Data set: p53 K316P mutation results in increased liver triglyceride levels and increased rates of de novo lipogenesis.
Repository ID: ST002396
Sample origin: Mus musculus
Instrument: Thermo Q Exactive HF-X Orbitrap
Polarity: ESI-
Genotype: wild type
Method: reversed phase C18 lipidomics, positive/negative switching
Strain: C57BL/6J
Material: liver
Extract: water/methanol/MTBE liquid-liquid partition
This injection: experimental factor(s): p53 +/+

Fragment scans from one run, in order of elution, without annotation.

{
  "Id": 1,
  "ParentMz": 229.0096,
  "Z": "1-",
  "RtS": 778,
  "ms2": [[229.009,100]]
}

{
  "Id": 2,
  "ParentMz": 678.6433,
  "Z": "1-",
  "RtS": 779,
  "ms2": [[61.001,7],[61.004,5],[166.992,100],[196.218,3],[314.986,17],[678.648,5]]
}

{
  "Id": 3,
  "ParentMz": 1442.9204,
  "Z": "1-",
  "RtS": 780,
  "ms2": [[152.995,48],[229.793,12],[251.202,13],[253.217,38],[277.219,27],[279.233,100],[280.235,20],[318.801,12]]
}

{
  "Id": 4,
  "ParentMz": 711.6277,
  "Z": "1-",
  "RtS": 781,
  "ms2": [[61.007,45],[61.987,100],[162.837,19],[249.768,22],[403.022,21],[517.235,22]]
}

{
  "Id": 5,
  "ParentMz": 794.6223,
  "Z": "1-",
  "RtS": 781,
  "ms2": [[60.715,51],[125.229,29],[217.295,100],[219.068,44]]
}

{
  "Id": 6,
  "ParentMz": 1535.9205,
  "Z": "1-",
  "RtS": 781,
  "ms2": [[152.996,24],[277.219,29],[279.233,100],[468.332,8],[678.856,9],[853.431,9],[1143.507,8],[1467.896,12]]
}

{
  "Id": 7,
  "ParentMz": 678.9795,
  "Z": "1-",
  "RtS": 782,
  "ms2": [[121.874,3],[166.992,100],[195.028,4],[314.987,15],[400.773,4],[678.980,11]]
}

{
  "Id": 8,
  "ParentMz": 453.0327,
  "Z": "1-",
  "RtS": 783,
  "ms2": [[53.061,7],[61.012,16],[108.844,9],[143.011,24],[203.063,8],[213.014,48],[302.242,19],[336.225,8],[453.038,100]]
}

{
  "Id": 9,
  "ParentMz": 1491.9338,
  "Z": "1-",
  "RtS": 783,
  "ms2": [[146.842,15],[152.995,43],[219.781,17],[249.967,19],[253.217,45],[279.233,100],[302.237,41],[373.147,18],[415.226,25],[460.502,17],[566.020,18],[681.602,16],[710.867,17]]
}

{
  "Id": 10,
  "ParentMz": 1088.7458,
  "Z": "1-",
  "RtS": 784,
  "ms2": [[143.118,53],[146.990,37],[148.099,35],[155.081,77],[183.112,32],[186.125,40],[197.129,100],[256.204,62],[354.239,34],[438.184,34],[446.017,36],[1088.734,48]]
}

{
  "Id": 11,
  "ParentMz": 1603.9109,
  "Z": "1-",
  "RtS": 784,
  "ms2": [[114.917,13],[152.995,21],[277.218,22],[279.233,100],[302.190,44],[1467.928,15],[1557.533,16]]
}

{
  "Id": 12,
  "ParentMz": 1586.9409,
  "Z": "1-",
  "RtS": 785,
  "ms2": [[110.340,5],[133.733,6],[152.995,19],[168.682,6],[279.233,100],[280.237,18],[415.228,10],[759.622,6],[1004.088,7],[1115.305,7],[1518.942,14]]
}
